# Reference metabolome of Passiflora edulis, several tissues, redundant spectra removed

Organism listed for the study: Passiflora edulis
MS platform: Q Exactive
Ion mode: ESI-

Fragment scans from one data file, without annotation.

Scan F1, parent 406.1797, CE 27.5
55.0175[3]
57.0332[20]
58.0364[3]
59.0125[20]
61.9870[4]
71.0125[9]
72.9918[3]
73.0282[12]
75.0075[5]
83.0127[11]
84.0159[4]
84.0206[3]
85.0282[100]
86.0315[32]
101.0231[9]
111.0076[26]
112.0112[10]
129.0183[48]
130.0216[21]
161.0446[4]
171.1020[4]
199.1334[5]
200.1364[5]
205.0347[31]
206.0378[18]
223.0453[10]
224.0485[7]
406.1806[7]

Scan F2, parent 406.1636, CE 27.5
55.0252[4]
56.9523[5]
59.0125[25]
61.9870[100]
75.0076[12]
78.9577[5]
96.9589[5]
96.9685[7]
101.0650[4]
104.0272[5]
114.0548[22]
133.9400[5]
227.8092[5]
270.7227[5]
298.0719[6]
309.2066[14]
338.1055[23]
362.2677[4]
406.1647[4]

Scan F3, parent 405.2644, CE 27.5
59.0125[22]
61.9871[7]
71.0124[4]
95.0493[3]
113.0597[44]
145.0131[3]
165.1277[5]
192.1410[3]
247.2065[4]
277.2169[7]
281.9936[3]
291.1967[54]
292.2015[5]
309.2067[100]
310.2099[8]
343.2638[12]
387.2544[27]

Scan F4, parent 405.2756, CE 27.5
58.0285[8]
59.0125[3]
61.9869[4]
71.0554[1]
74.0234[2]
78.9578[7]
82.0286[1]
83.0603[2]
84.0441[4]
97.0396[1]
101.0708[5]
107.0239[1]
109.0394[7]
125.0346[2]
125.0709[3]
127.0502[44]
128.0343[9]
145.0608[39]
146.0642[1]
152.9949[11]
325.2539[1]
343.2744[9]
344.2803[1]
359.2595[1]
361.2853[2]
369.2425[1]
387.2620[9]
405.2726[100]

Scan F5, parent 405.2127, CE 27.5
55.0176[2]
57.0331[3]
59.0125[31]
61.9870[10]
71.0125[25]
72.9918[2]
73.0283[4]
79.9562[2]
83.0125[3]
85.0282[11]
85.0647[3]
87.0073[2]
89.0232[12]
95.0127[2]
96.9590[4]
99.0078[4]
101.0232[15]
113.0234[7]
114.0545[2]
119.0340[4]
129.0184[1]
155.1433[6]
161.0447[2]
181.1587[2]
199.1335[18]
225.1483[5]
243.1591[1]
405.2128[100]

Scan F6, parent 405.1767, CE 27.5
57.0333[19]
59.0125[46]
61.9869[8]
71.0125[23]
75.0074[8]
83.0126[10]
85.0282[100]
87.0073[8]
89.0230[7]
99.0075[10]
101.0231[9]
111.0075[23]
129.0182[54]
137.0233[10]
161.0447[12]
179.0548[9]
181.1224[38]
183.1018[32]
197.1172[9]
199.1337[83]
205.0349[28]
207.1021[12]
223.0451[10]
225.1129[46]
243.0666[8]
243.1233[80]
287.1394[14]
363.1917[9]

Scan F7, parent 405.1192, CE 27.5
59.0125[12]
69.0333[53]
71.0126[7]
79.0176[10]
81.0332[4]
85.0283[10]
95.0127[8]
97.0283[32]
101.0234[5]
107.0127[36]
108.0209[10]
109.0284[6]
121.0286[6]
123.0077[14]
125.0234[87]
136.0157[7]
137.0233[5]
149.0233[4]
151.0028[83]
153.0185[18]
163.0392[7]
177.0181[12]
197.0607[5]
242.0582[100]
243.0656[54]
285.0777[4]
297.0604[16]
405.1194[15]

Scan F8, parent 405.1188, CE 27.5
59.0125[12]
69.0332[64]
71.0125[7]
79.0176[13]
85.0281[11]
89.0232[4]
95.0124[8]
97.0283[38]
107.0126[36]
108.0208[13]
109.0284[5]
121.0286[5]
123.0077[15]
125.0233[87]
136.0157[6]
137.0235[4]
151.0027[74]
152.0107[4]
153.0184[18]
163.0392[10]
177.0186[11]
197.0603[4]
242.0580[100]
243.0655[52]
244.0690[4]
285.0760[5]
297.0609[16]
405.1201[15]

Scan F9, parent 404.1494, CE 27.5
58.0284[9]
74.0235[19]
86.0235[6]
86.9899[3]
87.0553[7]
97.0397[3]
99.0551[19]
101.0710[3]
109.0399[4]
112.0393[3]
127.0500[4]
128.0342[54]
135.0551[5]
141.0663[5]
143.0452[69]
145.0609[4]
146.0450[4]
153.0656[3]
160.0067[18]
167.0459[4]
177.0330[9]
179.0452[12]
210.0880[11]
254.0780[19]
272.0886[34]
288.0662[12]
306.0764[100]
307.0804[7]

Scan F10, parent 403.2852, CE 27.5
61.9869[14]
72.9918[7]
97.0646[10]
125.0597[99]
126.0626[4]
127.1721[2]
143.0703[100]
150.0876[2]
277.2170[94]
278.2198[9]
335.3504[3]
341.2298[2]

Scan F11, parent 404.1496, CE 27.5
58.0284[15]
59.0126[12]
71.0124[6]
74.0234[34]
82.0283[6]
86.0235[11]
87.0549[7]
97.0395[4]
99.0552[29]
101.0707[4]
109.0395[4]
112.0393[4]
127.0506[6]
128.0342[67]
135.0552[7]
141.0662[8]
143.0452[100]
146.0451[8]
153.0658[7]
160.0065[23]
167.0456[9]
177.0329[7]
179.0455[17]
210.0874[13]
254.0776[13]
272.0885[17]
288.0662[5]
306.0762[55]

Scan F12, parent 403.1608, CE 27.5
57.0332[12]
59.0125[15]
61.9870[32]
71.0124[15]
72.9918[13]
75.0074[33]
83.0126[8]
85.0282[65]
87.0074[6]
111.0077[16]
115.0026[19]
129.0182[24]
135.0289[12]
171.1019[33]
175.0239[20]
195.1380[18]
197.1175[38]
205.0346[18]
211.1331[7]
223.0457[6]
239.1281[23]
241.1439[6]
267.1242[7]
283.1186[46]
285.1343[100]
286.1379[8]
315.1443[11]
343.1398[9]

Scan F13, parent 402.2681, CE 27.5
59.0127[3]
60.9740[3]
63.9610[5]
72.0078[12]
74.0234[4]
76.9690[4]
77.0054[3]
79.9560[4]
86.0056[9]
100.0393[4]
121.0286[1]
121.9308[1]
151.0629[1]
164.0376[22]
237.2215[6]
254.2495[3]
255.2323[2]
280.2635[9]
281.2679[1]
282.2436[5]
294.2802[42]
294.3138[2]
295.2838[5]
324.2363[3]
338.2687[8]
358.2754[2]
387.2443[7]
402.2681[100]

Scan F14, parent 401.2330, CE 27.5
59.0123[1]
83.0124[3]
121.0282[3]
123.0440[2]
149.0596[2]
151.0388[10]
165.0552[3]
177.0183[3]
179.0343[2]
180.0415[3]
181.0489[1]
193.0498[100]
194.0574[35]
195.0604[2]
205.0501[5]
207.0659[7]
207.1385[1]
332.1627[2]
401.2328[95]

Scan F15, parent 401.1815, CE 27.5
59.0125[5]
71.0126[3]
75.0075[1]
85.0284[2]
87.0075[6]
99.0079[1]
101.0236[1]
113.0236[1]
115.0025[6]
157.0135[1]
161.0449[2]
175.0240[8]
177.1276[9]
179.0552[4]
195.1384[100]
196.1418[6]
221.1176[3]
239.1286[53]
240.1319[4]
301.1282[1]
401.1813[33]

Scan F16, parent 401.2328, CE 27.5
59.0125[7]
61.9867[1]
65.0383[6]
71.0127[1]
91.0540[4]
97.0647[1]
105.0698[1]
115.0542[1]
121.0284[15]
125.0961[11]
133.1009[2]
145.1016[1]
159.1165[1]
185.0961[2]
187.1484[19]
188.1517[1]
213.1274[3]
231.1385[30]
232.1429[1]
270.1756[1]
301.0310[2]
313.0722[5]
339.2335[2]
357.0616[2]
357.2425[1]
383.2214[6]
384.2278[1]
401.2328[100]

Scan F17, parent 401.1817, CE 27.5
57.0333[1]
59.0125[27]
71.0125[5]
85.0283[3]
89.0232[3]
91.0390[2]
97.0647[2]
101.0233[2]
113.0237[3]
121.0285[1]
171.1018[3]
177.1275[7]
179.1070[13]
195.1384[100]
196.1417[6]
203.1069[2]
211.1328[2]
219.1381[2]
221.1183[3]
229.1443[1]
239.1284[93]
240.1320[7]
263.1287[4]
281.1394[3]
291.1957[1]
309.2062[1]
327.2176[10]
401.1789[1]

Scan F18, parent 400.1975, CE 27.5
58.0047[4]
59.0125[86]
61.9869[2]
71.0125[67]
72.9917[9]
73.0279[2]
83.0127[3]
85.0280[11]
87.0072[3]
89.0231[65]
95.0125[3]
96.9590[3]
101.0232[35]
113.0232[21]
119.0339[30]
126.0812[2]
131.0340[2]
143.0341[3]
148.0475[2]
161.0444[5]
179.0552[5]
193.1223[4]
211.1333[24]
220.1337[83]
221.1364[6]
271.1747[5]
331.9836[3]
400.1974[100]

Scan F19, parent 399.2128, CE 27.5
59.0125[9]
61.9870[100]
75.0075[3]
75.0497[3]
91.0038[2]
96.9590[6]
103.9187[4]
105.0184[6]
122.8929[3]
171.1030[3]
209.1178[4]
306.9557[3]
309.2064[5]
311.2235[3]
330.1448[3]

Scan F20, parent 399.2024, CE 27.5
57.0332[3]
58.0047[5]
59.0125[100]
71.0125[64]
72.9919[6]
73.0284[2]
83.0126[3]
85.0283[10]
87.0077[4]
89.0232[69]
95.0127[4]
101.0232[42]
113.0233[23]
115.0027[3]
119.0340[34]
121.1010[3]
131.0340[3]
143.0342[4]
149.0451[2]
161.0446[3]
175.0244[7]
175.1484[13]
179.0555[5]
219.1385[26]
220.1425[2]
237.1487[5]
295.0612[4]
399.2021[62]

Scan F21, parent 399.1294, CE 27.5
55.0175[4]
57.0333[4]
59.0125[38]
71.0125[43]
72.9918[3]
73.0281[17]
75.0075[1]
78.9578[3]
83.0125[9]
85.0282[21]
87.0075[3]
89.0233[5]
95.0126[4]
97.0283[2]
99.0076[8]
101.0232[45]
113.0232[19]
121.0285[8]
129.0179[2]
143.0340[3]
152.9949[4]
159.0288[5]
161.0446[39]
171.1017[18]
205.0347[2]
251.1133[100]
252.1160[6]
399.1320[13]

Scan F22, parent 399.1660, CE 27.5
55.0175[3]
57.0332[5]
59.0125[20]
71.0125[46]
72.9918[2]
73.0282[11]
83.0126[5]
85.0282[30]
87.0074[4]
89.0232[15]
95.0125[4]
99.0075[6]
101.0232[26]
111.0077[8]
113.0232[18]
119.0337[7]
121.0649[9]
129.0183[8]
134.0359[3]
137.0962[100]
138.0997[6]
143.0339[2]
150.0675[2]
159.0292[4]
161.0447[21]
205.0348[7]
223.0454[18]
399.1661[7]

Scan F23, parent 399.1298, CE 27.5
55.0176[5]
57.0331[3]
58.0047[1]
59.0125[54]
71.0125[53]
72.9917[4]
73.0282[16]
83.0126[10]
85.0282[28]
87.0074[3]
89.0232[16]
95.0127[4]
99.0075[7]
101.0232[48]
113.0232[22]
119.0339[7]
121.0284[12]
129.0183[2]
143.0340[4]
151.0025[1]
159.0293[3]
161.0446[32]
171.1023[4]
205.0348[1]
251.1134[100]
252.1168[5]
267.1051[2]
399.1293[11]

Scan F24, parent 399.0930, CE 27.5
55.0174[4]
57.0332[18]
59.0124[3]
61.9869[2]
71.0125[7]
72.9917[4]
73.0282[2]
75.0074[3]
83.0125[9]
84.0204[2]
85.0282[100]
86.0314[3]
89.0229[1]
89.0380[1]
101.0231[5]
111.0077[26]
117.0335[2]
129.0182[37]
130.8570[1]
134.0364[12]
161.0442[3]
187.0238[2]
193.0502[6]
205.0346[26]
223.0454[20]
368.9084[1]

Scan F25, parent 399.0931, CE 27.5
55.0175[4]
57.0332[16]
59.0125[4]
70.0061[7]
71.0126[9]
72.9918[2]
73.0280[2]
75.0073[3]
83.0126[12]
84.0202[2]
85.0282[95]
87.0075[2]
99.0079[2]
101.0232[8]
111.0076[34]
117.0332[2]
129.0183[33]
134.0362[18]
137.0959[5]
147.0286[2]
149.0596[2]
161.0444[3]
187.0241[2]
191.0183[2]
193.0501[12]
205.0346[37]
223.0455[100]
224.0491[5]

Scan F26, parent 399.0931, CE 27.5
55.0176[5]
57.0333[17]
59.0124[2]
67.0176[2]
70.8929[4]
71.0124[8]
72.9918[2]
73.0282[2]
75.0075[2]
83.0126[10]
84.0206[2]
85.0282[100]
101.0234[5]
111.0076[28]
112.0114[2]
117.0335[1]
129.0183[44]
134.0363[18]
149.0592[2]
151.0392[2]
161.0442[2]
162.0315[4]
180.0421[12]
193.0500[14]
195.0656[16]
196.0694[2]
205.0349[23]
223.0454[19]

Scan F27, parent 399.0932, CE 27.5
55.0176[2]
57.0333[16]
59.0125[13]
61.9868[9]
66.9913[2]
71.0125[10]
72.9918[3]
75.0073[7]
83.0125[10]
84.0203[3]
85.0282[93]
87.0074[3]
89.0232[5]
101.0231[9]
111.0075[38]
114.9849[4]
126.0794[2]
129.0183[30]
134.0362[14]
161.0242[11]
161.0447[4]
193.0494[5]
205.0343[35]
206.0388[3]
223.0454[100]
224.0485[6]
237.0403[3]
253.0374[5]

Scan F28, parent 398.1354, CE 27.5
59.0125[100]
60.0159[12]
61.0167[18]
68.0130[2]
71.0124[5]
73.0282[1]
85.0283[2]
101.0232[1]
110.0238[1]
113.0232[1]
147.0439[3]
148.0472[1]
161.0448[2]
230.0670[1]
231.0685[1]
232.0714[2]

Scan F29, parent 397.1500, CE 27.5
59.0125[100]
60.0159[2]
71.0126[1]
85.0283[1]

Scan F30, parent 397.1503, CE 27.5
59.0125[8]
71.0125[9]
72.9918[3]
83.0125[5]
83.0491[4]
85.0282[4]
99.0075[3]
117.0332[10]
124.9870[10]
131.0131[4]
142.9976[33]
154.9976[30]
173.0086[28]
173.0233[5]
175.0028[13]
195.1381[4]
223.1338[5]
249.1496[6]
259.1338[7]
267.1605[5]
277.1445[4]
279.1237[6]
293.0454[97]
294.0490[9]
323.1151[10]
367.1394[100]
368.1432[10]
397.1496[24]

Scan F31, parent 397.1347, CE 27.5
55.0174[4]
59.0125[100]
61.9870[17]
69.0333[8]
71.0125[96]
72.9917[9]
73.0282[21]
81.0334[4]
83.0125[8]
85.0284[19]
87.0074[18]
89.0232[75]
95.0125[4]
97.0282[17]
99.0075[7]
101.0232[83]
113.0233[35]
119.0338[29]
125.0234[30]
133.0494[6]
143.0343[10]
161.0450[17]
179.0551[6]
221.0662[4]
235.0821[20]
299.1034[6]
323.2241[17]
397.1349[83]

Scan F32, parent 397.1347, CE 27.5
55.0175[5]
59.0125[100]
61.9870[33]
69.0332[7]
71.0125[96]
72.9918[8]
73.0282[19]
81.0332[5]
83.0125[10]
85.0281[19]
87.0076[17]
89.0232[74]
95.0126[6]
97.0282[18]
99.0074[6]
101.0232[71]
111.0437[5]
113.0233[33]
119.0338[28]
125.0233[22]
143.0337[11]
161.0445[10]
179.0549[6]
202.0989[6]
221.0661[5]
235.0817[26]
323.2220[7]
397.1349[80]

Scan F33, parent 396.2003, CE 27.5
59.0125[2]
61.9870[100]
70.1019[1]
323.2201[1]
396.1995[2]

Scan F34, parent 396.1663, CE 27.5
59.0125[10]
71.0125[1]
119.0491[100]
120.0525[4]
396.1662[7]

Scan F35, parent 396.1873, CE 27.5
59.0125[100]
60.0158[1]
61.9870[43]
96.9590[2]

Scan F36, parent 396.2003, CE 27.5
59.0124[2]
61.9870[100]
71.0126[1]
89.0232[1]
101.0233[1]
291.1965[3]
311.2223[4]
323.2225[5]
333.2056[2]
396.1997[5]

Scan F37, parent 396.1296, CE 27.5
59.0125[100]
60.0159[1]
68.0129[1]
71.0126[2]
110.0237[2]
135.0445[1]
147.0443[3]
161.0447[2]
188.0562[1]
203.0555[2]
230.0663[3]
276.0881[1]

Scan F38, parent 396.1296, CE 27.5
59.0125[100]
60.0157[2]
68.0129[1]
69.8842[3]
71.0126[2]
101.0234[1]
110.0240[2]
147.0446[3]
161.0450[2]
203.0556[1]
230.0666[3]

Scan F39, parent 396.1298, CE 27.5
59.0125[100]
60.0160[1]
68.0129[2]
71.0126[2]
85.0282[1]
101.0234[1]
110.0235[1]
147.0443[3]
161.0451[3]
203.0556[1]
230.0668[3]
276.0881[1]

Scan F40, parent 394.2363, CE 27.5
61.9870[10]
78.9577[100]
96.9684[3]
394.2358[22]

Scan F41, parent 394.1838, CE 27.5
61.9870[100]
262.1183[2]
309.2073[4]
331.1885[2]
394.1843[4]

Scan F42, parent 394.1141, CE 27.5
59.0125[7]
61.9867[1]
68.9969[37]
70.0002[1]
71.0125[44]
73.0282[47]
74.0316[1]
83.0126[6]
85.0282[19]
87.0074[1]
89.0231[2]
95.0126[3]
97.0283[2]
99.0075[100]
101.0232[25]
113.0232[19]
117.0181[3]
131.0362[1]
135.0439[1]
143.0339[4]
147.0441[9]
158.0605[2]
159.0288[4]
161.0446[94]
162.0477[3]
188.0555[13]
205.0342[4]
294.0990[2]

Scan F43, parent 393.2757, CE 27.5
58.0285[31]
59.0124[4]
70.0285[32]
71.0237[5]
85.9160[1]
87.0550[5]
95.0238[2]
96.0078[37]
102.0403[1]
102.8864[1]
113.0345[21]
114.0185[56]
115.0221[1]
131.0451[30]
278.2488[9]
279.2516[1]
304.2639[4]
311.1688[3]
331.2762[2]
332.2594[1]
349.2834[5]
375.2649[67]
376.2688[8]
393.2755[100]

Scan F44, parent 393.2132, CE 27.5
59.0125[100]
71.0126[2]
75.9102[1]
89.0231[1]
96.9590[1]
101.0230[1]
169.0307[1]

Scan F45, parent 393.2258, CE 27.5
57.0333[2]
59.0125[24]
61.9870[5]
99.0804[3]
99.9245[3]
113.0961[9]
129.0912[8]
147.1169[3]
151.1118[3]
165.1272[5]
171.1023[5]
181.1224[5]
197.1174[9]
199.1332[5]
207.0995[3]
211.1333[18]
215.1050[4]
219.0998[21]
233.1155[49]
251.1125[5]
275.2016[3]
293.1253[7]
293.2118[12]
311.2228[100]
312.2260[9]
315.1945[7]
333.2048[26]
377.1934[6]

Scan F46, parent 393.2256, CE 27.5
59.0125[29]
61.9871[15]
61.9897[3]
78.9576[4]
113.0963[3]
129.0912[4]
131.0111[3]
139.1126[5]
147.1168[5]
165.1277[3]
169.1230[5]
171.1011[4]
181.1224[5]
193.0842[6]
197.1177[10]
199.1335[6]
211.1337[14]
215.1053[7]
233.1155[87]
234.1193[6]
251.1146[7]
293.1247[8]
293.2125[15]
311.2227[100]
312.2267[10]
333.2036[8]
393.2229[10]

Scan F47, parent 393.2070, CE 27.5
59.0123[3]
107.0492[9]
119.0490[2]
135.0442[16]
157.0647[2]
171.0805[2]
177.1273[3]
189.0905[2]
195.0801[1]
213.0919[1]
215.0706[3]
225.0915[12]
226.0991[8]
227.1064[3]
237.0915[3]
251.0701[1]
261.1280[5]
265.0866[1]
269.0817[1]
305.1179[1]
305.1905[9]
306.1936[1]
331.2071[3]
349.2171[22]
350.2211[3]
375.1962[41]
376.1995[6]
393.2069[100]

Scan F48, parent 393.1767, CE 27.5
58.0047[6]
59.0125[100]
69.0334[2]
71.0125[68]
72.9918[9]
73.0281[28]
83.0125[6]
85.0282[18]
87.0075[10]
87.0440[4]
89.0231[62]
95.0128[3]
101.0232[69]
103.0388[21]
113.0234[19]
115.0389[5]
119.0339[29]
125.0235[3]
127.0391[3]
131.0339[12]
143.0340[15]
145.0497[9]
161.0444[3]
163.0602[48]
164.0642[2]
179.0554[9]
205.0711[29]
393.1765[4]

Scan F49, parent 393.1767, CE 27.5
55.0176[4]
57.0332[19]
59.0124[9]
67.0177[2]
70.9042[2]
71.0124[8]
72.9918[2]
73.0282[1]
75.0075[1]
83.0125[10]
84.0204[3]
85.0282[100]
86.0317[2]
89.0231[1]
101.0234[6]
111.0076[31]
129.0183[53]
130.0214[2]
161.0452[4]
187.0243[3]
187.1330[11]
205.0347[36]
206.0379[2]
223.0456[5]
225.0551[2]
227.0708[3]
253.0505[2]
271.0613[6]

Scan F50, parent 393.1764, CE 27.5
55.0176[3]
57.0332[15]
59.0125[4]
67.0174[1]
68.9970[1]
71.0125[6]
72.9917[1]
73.0282[2]
75.0074[2]
83.0126[8]
84.0204[2]
85.0282[100]
86.0315[2]
87.0075[1]
99.0076[1]
101.0231[4]
111.0076[34]
112.0107[1]
129.0182[56]
130.0212[1]
160.0393[3]
161.0448[4]
178.0500[3]
187.0243[3]
187.1335[10]
205.0347[37]
223.0456[4]
393.1729[5]

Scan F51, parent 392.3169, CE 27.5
59.0125[2]
128.1070[2]
130.0863[100]
131.0897[4]
256.2362[4]
348.3287[1]
392.3169[59]
